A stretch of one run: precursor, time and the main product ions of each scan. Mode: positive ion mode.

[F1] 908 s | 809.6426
mz, norm. int.
173.0950, 6.6
175.1112, 7.2
184.0728, 33.4
191.1060, 46.0
192.1089, 6.4
340.2266, 22.6
341.2307, 4.9
381.3149, 14.8
393.3148, 11.0
399.3247, 81.2
400.3287, 22.0
411.3249, 100.0
412.3289, 24.7
807.5308, 6.8

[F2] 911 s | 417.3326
mz, norm. int.
95.0853, 4.2
123.0412, 5.1
130.0859, 10.9
191.1792, 4.5
227.0195, 3.8
228.9955, 11.2
415.3184, 7.9
417.3331, 100.0

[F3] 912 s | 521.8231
mz, norm. int.
135.1158, 4.2
191.1786, 27.9
192.1814, 4.4
343.7059, 100.0
344.2076, 44.9
344.7087, 12.6

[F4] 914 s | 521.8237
mz, norm. int.
123.0435, 4.5
165.0542, 5.4
177.0543, 4.1
191.1787, 27.8
287.0907, 4.3
327.2314, 4.3
329.1013, 9.0
343.7061, 100.0
344.2076, 48.8
344.7098, 9.9
369.2419, 5.8

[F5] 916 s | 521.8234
mz, norm. int.
123.0435, 14.6
135.0434, 8.9
165.0539, 23.7
177.0538, 13.1
191.1789, 25.3
192.1822, 4.3
269.0801, 7.1
287.0908, 13.4
327.2312, 13.7
329.1014, 34.0
330.1051, 7.5
343.7060, 100.0
344.2076, 48.2
344.7093, 11.7
369.2416, 24.7
370.2447, 6.2
461.2680, 4.9

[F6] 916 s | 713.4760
mz, norm. int.
123.0436, 20.7
165.0538, 27.9
179.0696, 7.9
179.1786, 4.3
191.1788, 10.4
193.0850, 5.3
315.2308, 26.5
316.2345, 6.0
357.2414, 100.0
358.2447, 24.8

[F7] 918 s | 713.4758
mz, norm. int.
123.0435, 20.8
165.0538, 28.4
179.0695, 8.6
179.1786, 4.1
191.1787, 10.6
193.0851, 5.6
315.2310, 26.5
316.2348, 6.0
357.2415, 100.0
358.2449, 24.5

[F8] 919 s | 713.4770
mz, norm. int.
123.0435, 19.5
165.0539, 27.2
179.0695, 8.0
184.0725, 6.5
191.1786, 10.8
193.0852, 5.3
315.2310, 25.2
316.2345, 5.5
341.3045, 8.9
357.2415, 100.0
358.2450, 25.4
359.3145, 9.7

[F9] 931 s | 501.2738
mz, norm. int.
135.1159, 6.7
191.1789, 22.1
295.0702, 6.5
309.0862, 27.1
310.0941, 46.9
311.0977, 8.2
499.3736, 4.4
501.2744, 100.0

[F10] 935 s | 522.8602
mz, norm. int.
135.1161, 4.8
191.1783, 25.4
192.1817, 4.5
343.7062, 100.0
344.2079, 51.7
344.7089, 11.8

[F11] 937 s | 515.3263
mz, norm. int.
135.1163, 4.2
144.0806, 5.9
160.0749, 100.0
161.0782, 9.2
165.0776, 6.9
166.0852, 19.4
191.1790, 17.2
293.1273, 4.5
334.7007, 12.3
335.2022, 5.4
336.6980, 6.1
356.2578, 43.4
357.2611, 11.6
483.2998, 9.4
515.3254, 11.7

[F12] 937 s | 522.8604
mz, norm. int.
191.1785, 35.9
343.7061, 100.0
344.2075, 39.3
344.7096, 14.4

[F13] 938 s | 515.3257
mz, norm. int.
144.0795, 7.4
160.0751, 100.0
161.0775, 11.0
165.0773, 7.0
166.0850, 17.6
191.1786, 16.8
325.1540, 4.7
334.7003, 12.4
335.2038, 5.7
336.6986, 5.8
356.2578, 43.1
357.2606, 10.9
483.3001, 9.3
515.3250, 11.3

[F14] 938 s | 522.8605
mz, norm. int.
95.0850, 4.1
135.1163, 4.5
184.0735, 5.9
191.1786, 35.8
343.7065, 100.0
344.2077, 49.5
344.7094, 13.0

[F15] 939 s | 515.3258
mz, norm. int.
135.1172, 4.7
144.0808, 7.3
152.0696, 4.0
160.0751, 100.0
161.0789, 9.9
165.0768, 7.3
166.0856, 21.9
184.0728, 5.7
191.1788, 20.4
325.1557, 4.2
334.7010, 8.7
335.2029, 6.9
336.6986, 5.0
356.2578, 42.1
357.2612, 11.1
483.2999, 9.4
515.3250, 12.4

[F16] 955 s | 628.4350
mz, norm. int.
191.1789, 29.5
192.1821, 4.8
246.0754, 92.0
247.0785, 12.9
436.2476, 81.2
437.2504, 23.7
438.2545, 3.9
628.4349, 100.0

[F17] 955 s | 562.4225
mz, norm. int.
191.1794, 7.9
421.3672, 5.5
476.2567, 22.9
477.2610, 7.3
503.2457, 17.6
504.2506, 20.8
505.2524, 7.1
562.4224, 100.0

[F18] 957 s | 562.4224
mz, norm. int.
191.1790, 6.2
421.3675, 3.9
476.2559, 9.9
477.2578, 4.1
503.2430, 8.6
504.2504, 11.3
505.2536, 4.6
562.4217, 100.0

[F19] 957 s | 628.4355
mz, norm. int.
191.1785, 27.2
192.1820, 4.4
246.0752, 87.8
247.0786, 13.1
436.2473, 80.2
437.2509, 23.2
438.2545, 3.8
628.4348, 100.0

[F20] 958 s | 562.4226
mz, norm. int.
156.0417, 3.3
191.1790, 7.1
390.4088, 3.8
421.3656, 3.1
476.2563, 12.2
477.2607, 3.2
503.2436, 8.3
504.2503, 8.5
562.4221, 100.0

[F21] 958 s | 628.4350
mz, norm. int.
191.1787, 28.2
192.1813, 4.7
246.0751, 88.3
247.0784, 13.6
436.2472, 82.1
437.2505, 24.6
438.2537, 3.7
628.4346, 100.0

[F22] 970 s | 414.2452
mz, norm. int.
121.0647, 4.0
162.0545, 7.9
175.0626, 3.2
176.0697, 3.0
191.1787, 2.2
222.0573, 3.0
223.0654, 52.1
224.0709, 9.0
412.2839, 2.4
414.2452, 100.0

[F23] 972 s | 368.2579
mz, norm. int.
176.0701, 5.2
177.0778, 99.0
178.0833, 16.7
366.3244, 4.2
368.2580, 100.0

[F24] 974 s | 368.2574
mz, norm. int.
176.0697, 6.4
177.0777, 76.7
178.0840, 13.3
366.3245, 4.4
368.2577, 100.0

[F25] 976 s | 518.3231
mz, norm. int.
191.1782, 4.0
228.0621, 10.7
246.1102, 2.7
326.1353, 6.5
327.1418, 3.7
518.3229, 100.0

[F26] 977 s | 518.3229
mz, norm. int.
184.0723, 2.1
191.1789, 3.1
228.0627, 11.0
326.1358, 6.3
327.1400, 3.7
518.3231, 100.0

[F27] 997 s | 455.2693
mz, norm. int.
140.0524, 3.9
191.1787, 4.7
263.0809, 5.5
264.0885, 82.8
265.0935, 18.8
455.2689, 100.0

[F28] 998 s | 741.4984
mz, norm. int.
184.0726, 100.0
741.4979, 16.6

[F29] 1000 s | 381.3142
mz, norm. int.
95.0855, 44.1
109.1008, 29.0
192.0648, 47.8
366.3726, 100.0
379.3352, 25.8
381.3136, 58.3

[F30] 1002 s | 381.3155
mz, norm. int.
192.0645, 43.8
366.3721, 100.0
381.3141, 39.1

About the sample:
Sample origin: Smenospongia (sponge)
Method: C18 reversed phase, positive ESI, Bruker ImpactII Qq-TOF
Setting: Florida Keys
Material: frozen sponge tissue
Extract: dichloromethane-methanol (1:1)
Data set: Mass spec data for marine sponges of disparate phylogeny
